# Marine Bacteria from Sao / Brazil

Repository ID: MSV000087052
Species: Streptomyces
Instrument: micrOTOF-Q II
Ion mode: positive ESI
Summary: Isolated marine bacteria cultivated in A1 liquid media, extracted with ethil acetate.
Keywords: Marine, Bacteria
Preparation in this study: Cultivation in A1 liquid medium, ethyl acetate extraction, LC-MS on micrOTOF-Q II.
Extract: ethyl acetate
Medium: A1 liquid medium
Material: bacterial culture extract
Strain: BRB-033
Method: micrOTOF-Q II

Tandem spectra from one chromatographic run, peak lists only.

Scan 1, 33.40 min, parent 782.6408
95.085 (0.008)
133.095 (0.006)
227.199 (0.015)
271.225 (0.006)
272.223 (0.007)
291.727 (0.006)
301.290 (0.014)
302.274 (0.006)
621.410 (0.007)
765.606 (0.017)
766.624 (0.011)
767.610 (0.005)
782.633 (1.000)

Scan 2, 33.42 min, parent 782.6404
109.098 (0.005)
227.203 (0.012)
271.229 (0.008)
301.272 (0.008)
359.281 (0.010)
360.267 (0.006)
765.606 (0.018)
782.633 (1.000)

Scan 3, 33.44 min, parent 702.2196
281.048 (0.106)
285.010 (0.174)
297.087 (0.147)
299.062 (0.357)
300.061 (0.070)
355.067 (0.406)
356.070 (0.142)
359.027 (0.097)
371.103 (1.000)
372.103 (0.269)
373.099 (0.300)
429.089 (0.410)
430.091 (0.216)
431.087 (0.127)
445.118 (0.391)
446.118 (0.167)
447.115 (0.108)
700.551 (0.214)

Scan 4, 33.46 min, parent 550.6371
296.332 (0.095)
298.346 (1.000)
299.351 (0.246)
548.502 (0.084)

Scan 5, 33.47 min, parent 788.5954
117.093 (0.020)
283.243 (0.013)
302.344 (0.014)
309.193 (0.019)
313.324 (0.014)
338.337 (0.014)
338.814 (0.019)
369.373 (0.071)
370.370 (0.030)
427.410 (0.031)
483.839 (0.015)
647.602 (0.015)
647.956 (0.017)
659.592 (0.014)
683.422 (0.016)
771.587 (0.022)
772.602 (0.022)
788.595 (1.000)

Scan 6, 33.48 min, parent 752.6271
95.106 (0.019)
273.207 (0.018)
298.245 (0.040)
311.329 (0.043)
341.348 (0.018)
349.261 (0.028)
369.371 (0.061)
419.236 (0.021)
421.189 (0.020)
427.428 (0.023)
428.421 (0.026)
525.384 (0.018)
655.316 (0.019)
719.319 (0.024)
735.643 (0.030)
749.577 (0.025)
750.544 (0.074)
752.625 (1.000)

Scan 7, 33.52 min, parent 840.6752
273.183 (0.140)
309.293 (0.118)
315.244 (0.116)
331.214 (0.107)
373.326 (0.099)
389.249 (0.159)
418.314 (0.144)
424.369 (0.150)
447.293 (0.146)
487.330 (0.127)
505.338 (0.114)
563.369 (0.266)
581.417 (0.159)
679.482 (0.238)
728.208 (0.120)
795.552 (0.131)
838.823 (0.118)
840.673 (1.000)

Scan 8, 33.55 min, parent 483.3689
105.064 (0.019)
137.136 (0.025)
278.114 (0.024)
313.066 (0.018)
314.292 (0.018)
315.671 (0.028)
316.236 (0.019)
349.189 (0.023)
419.858 (0.019)
425.501 (0.020)
447.408 (0.056)
448.424 (0.032)
449.491 (0.018)
465.419 (0.030)
480.468 (0.021)
481.261 (0.039)
481.452 (0.097)
483.366 (1.000)

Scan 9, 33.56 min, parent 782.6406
109.108 (0.007)
117.094 (0.006)
123.117 (0.009)
133.084 (0.007)
227.200 (0.013)
271.229 (0.008)
301.270 (0.007)
302.271 (0.008)
315.254 (0.006)
345.243 (0.005)
359.283 (0.010)
447.340 (0.006)
449.349 (0.006)
491.345 (0.009)
597.422 (0.010)
765.609 (0.007)
766.607 (0.021)
782.634 (1.000)

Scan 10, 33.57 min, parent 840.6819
273.699 (0.172)
284.733 (0.163)
302.215 (0.290)
311.342 (0.281)
321.732 (0.187)
358.278 (0.172)
360.761 (0.278)
389.262 (0.375)
427.411 (0.236)
429.281 (0.196)
505.325 (0.269)
561.375 (0.233)
563.405 (0.242)
621.421 (0.205)
679.458 (0.227)
737.489 (0.248)
796.549 (0.166)
840.676 (1.000)

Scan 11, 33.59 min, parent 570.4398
91.048 (0.222)
101.053 (0.135)
131.072 (0.158)
266.133 (0.130)
313.295 (0.354)
315.184 (0.156)
319.219 (0.122)
327.202 (0.271)
329.295 (0.191)
371.234 (0.492)
428.387 (0.189)
441.157 (0.184)
505.547 (0.120)
551.482 (0.191)
552.452 (0.250)
553.484 (0.145)
567.471 (0.237)
568.571 (1.000)

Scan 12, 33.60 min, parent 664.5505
109.114 (0.294)
273.176 (0.298)
283.253 (0.298)
291.218 (0.433)
307.265 (0.930)
308.268 (0.328)
347.275 (0.737)
384.773 (0.328)
399.396 (0.313)
407.302 (0.383)
447.305 (0.587)
466.356 (0.318)
498.358 (0.328)
505.346 (0.358)
563.383 (0.403)
661.475 (0.413)
662.493 (1.000)
662.942 (0.309)

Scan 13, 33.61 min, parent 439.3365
91.046 (0.105)
105.079 (0.100)
170.085 (0.097)
267.934 (0.165)
270.231 (0.116)
295.158 (0.105)
302.190 (0.097)
318.172 (0.130)
350.191 (0.095)
356.294 (0.114)
381.232 (0.114)
385.259 (0.097)
403.284 (0.187)
421.355 (0.116)
423.225 (0.095)
436.427 (0.146)
437.322 (0.506)
439.343 (1.000)

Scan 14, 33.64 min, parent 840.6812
273.194 (0.707)
283.305 (0.421)
302.218 (0.357)
303.201 (0.779)
311.341 (0.357)
328.736 (0.371)
389.263 (0.614)
399.391 (0.464)
447.282 (0.507)
476.306 (0.386)
505.499 (0.443)
563.373 (1.000)
621.419 (0.678)
622.400 (0.486)
680.459 (0.757)
706.426 (0.379)
738.498 (0.536)
824.675 (0.379)

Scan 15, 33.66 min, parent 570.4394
91.053 (0.234)
120.044 (0.153)
271.260 (0.191)
304.200 (0.159)
315.282 (0.291)
327.206 (0.213)
371.230 (0.641)
398.379 (0.272)
435.373 (0.188)
441.326 (0.147)
485.457 (0.150)
525.439 (0.144)
550.469 (0.147)
551.452 (0.581)
552.454 (0.159)
553.419 (0.322)
567.471 (0.350)
568.573 (1.000)

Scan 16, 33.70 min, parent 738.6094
109.114 (0.049)
130.164 (0.105)
279.708 (0.051)
297.191 (0.074)
297.276 (0.055)
309.276 (0.050)
341.345 (0.088)
342.758 (0.050)
359.274 (0.052)
369.374 (0.086)
389.785 (0.051)
405.317 (0.085)
465.367 (0.068)
621.401 (0.049)
639.399 (0.068)
735.507 (0.063)
736.526 (0.089)
738.602 (1.000)

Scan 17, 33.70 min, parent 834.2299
281.049 (0.151)
285.014 (0.124)
286.001 (0.124)
299.060 (0.420)
300.058 (0.124)
301.060 (0.163)
341.340 (0.193)
355.076 (0.361)
356.071 (0.132)
357.071 (0.206)
359.026 (0.192)
371.100 (1.000)
372.096 (0.533)
373.096 (0.447)
429.085 (0.188)
445.117 (0.279)
446.114 (0.178)
447.113 (0.173)

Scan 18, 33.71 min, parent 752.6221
95.079 (0.024)
283.288 (0.026)
311.333 (0.025)
341.361 (0.020)
342.341 (0.024)
350.251 (0.014)
359.273 (0.032)
363.320 (0.013)
369.375 (0.038)
399.374 (0.021)
427.425 (0.014)
498.377 (0.014)
553.394 (0.020)
595.474 (0.014)
735.607 (0.043)
749.539 (0.041)
750.540 (0.050)
752.622 (1.000)

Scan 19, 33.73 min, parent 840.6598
282.192 (0.512)
302.203 (0.423)
311.331 (0.423)
331.217 (0.423)
341.342 (0.854)
360.738 (0.423)
369.358 (0.528)
375.221 (0.455)
389.252 (1.000)
447.299 (0.748)
492.422 (0.423)
505.341 (0.724)
564.372 (0.797)
621.432 (0.707)
679.460 (0.667)
737.491 (0.431)
738.512 (0.463)
795.539 (0.837)

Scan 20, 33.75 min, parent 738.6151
227.200 (0.011)
262.256 (0.010)
297.281 (0.010)
301.288 (0.010)
309.273 (0.021)
341.340 (0.011)
345.246 (0.013)
359.270 (0.020)
369.365 (0.016)
399.336 (0.009)
721.589 (0.013)
722.568 (0.020)
723.532 (0.016)
725.537 (0.012)
735.507 (0.014)
735.647 (0.010)
736.523 (0.014)
738.606 (1.000)

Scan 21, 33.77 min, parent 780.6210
115.065 (0.570)
255.220 (0.886)
277.720 (0.658)
283.309 (0.696)
298.257 (0.582)
299.322 (0.759)
311.329 (0.646)
342.125 (0.582)
352.326 (0.557)
367.199 (0.709)
369.384 (1.000)
390.244 (0.633)
417.392 (0.557)
489.373 (0.607)
524.559 (0.671)
564.352 (0.620)
564.894 (0.607)
653.520 (0.658)

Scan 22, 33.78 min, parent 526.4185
95.091 (0.109)
109.101 (0.109)
133.082 (0.117)
134.091 (0.122)
283.177 (0.168)
289.135 (0.122)
327.200 (0.277)
333.307 (0.117)
398.352 (0.117)
449.426 (0.136)
467.326 (0.119)
471.208 (0.156)
507.427 (0.165)
508.417 (0.234)
509.398 (0.277)
523.457 (0.139)
523.594 (0.445)
524.515 (1.000)

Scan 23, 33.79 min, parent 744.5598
117.087 (0.014)
131.069 (0.020)
291.220 (0.015)
293.201 (0.018)
311.281 (0.014)
341.341 (0.038)
349.256 (0.017)
411.346 (0.017)
503.323 (0.017)
617.432 (0.023)
707.506 (0.018)
727.574 (0.025)
728.531 (0.020)
729.575 (0.018)
739.450 (0.016)
741.590 (0.052)
742.585 (0.048)
744.564 (1.000)

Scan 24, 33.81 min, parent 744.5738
115.075 (0.016)
283.303 (0.015)
293.194 (0.022)
331.254 (0.014)
341.328 (0.019)
369.365 (0.020)
503.294 (0.024)
543.377 (0.039)
603.416 (0.031)
604.422 (0.015)
727.548 (0.024)
728.551 (0.033)
730.522 (0.016)
740.524 (0.020)
741.614 (0.066)
742.586 (0.061)
742.825 (0.022)
744.569 (1.000)

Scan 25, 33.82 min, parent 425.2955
253.175 (0.056)
260.148 (0.123)
261.143 (0.048)
274.167 (0.256)
275.165 (0.060)
276.186 (0.048)
288.169 (0.117)
310.290 (0.050)
318.217 (0.644)
319.229 (0.206)
333.244 (1.000)
334.250 (0.202)
335.267 (0.112)
345.300 (0.069)
394.274 (0.048)
409.400 (0.049)
423.320 (0.345)
425.297 (0.772)

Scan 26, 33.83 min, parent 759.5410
99.040 (0.037)
102.125 (0.080)
260.248 (0.046)
309.305 (0.038)
311.322 (0.071)
369.371 (0.152)
395.298 (0.039)
422.811 (0.042)
427.412 (0.064)
465.329 (0.040)
515.410 (0.036)
560.516 (0.041)
578.508 (0.036)
650.550 (0.040)
691.509 (0.044)
756.577 (0.042)
757.594 (0.715)
759.550 (1.000)

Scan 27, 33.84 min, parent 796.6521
133.079 (0.030)
298.733 (0.030)
308.229 (0.026)
328.750 (0.044)
341.330 (0.048)
345.302 (0.026)
358.854 (0.031)
403.277 (0.037)
421.338 (0.027)
428.410 (0.040)
442.365 (0.026)
447.800 (0.027)
453.371 (0.027)
555.368 (0.037)
597.425 (0.026)
677.024 (0.031)
753.427 (0.076)
796.646 (1.000)

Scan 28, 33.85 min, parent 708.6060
109.108 (0.238)
116.050 (0.335)
257.199 (0.238)
312.285 (0.220)
369.370 (0.595)
370.373 (0.300)
370.839 (0.220)
383.143 (0.524)
389.449 (0.247)
439.211 (0.260)
495.265 (1.000)
496.289 (0.260)
509.375 (0.308)
663.459 (0.877)
664.441 (0.771)
691.581 (0.357)
705.515 (0.674)
706.565 (0.304)

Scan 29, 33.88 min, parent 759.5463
101.064 (0.069)
115.085 (0.025)
121.100 (0.023)
283.263 (0.029)
311.331 (0.108)
312.318 (0.033)
341.327 (0.039)
400.385 (0.023)
427.429 (0.043)
503.314 (0.024)
522.474 (0.024)
560.507 (0.062)
572.380 (0.029)
722.585 (0.040)
737.507 (0.028)
743.570 (0.035)
757.587 (0.495)
759.539 (1.000)

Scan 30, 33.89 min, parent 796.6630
270.708 (0.711)
277.713 (0.536)
286.215 (0.598)
317.202 (0.763)
328.208 (0.526)
330.280 (0.536)
341.349 (0.752)
370.371 (0.557)
431.271 (0.804)
465.329 (0.567)
478.928 (0.722)
540.422 (0.495)
598.429 (0.577)
676.316 (0.629)
718.720 (0.536)
727.195 (0.526)
779.645 (1.000)
792.561 (0.536)
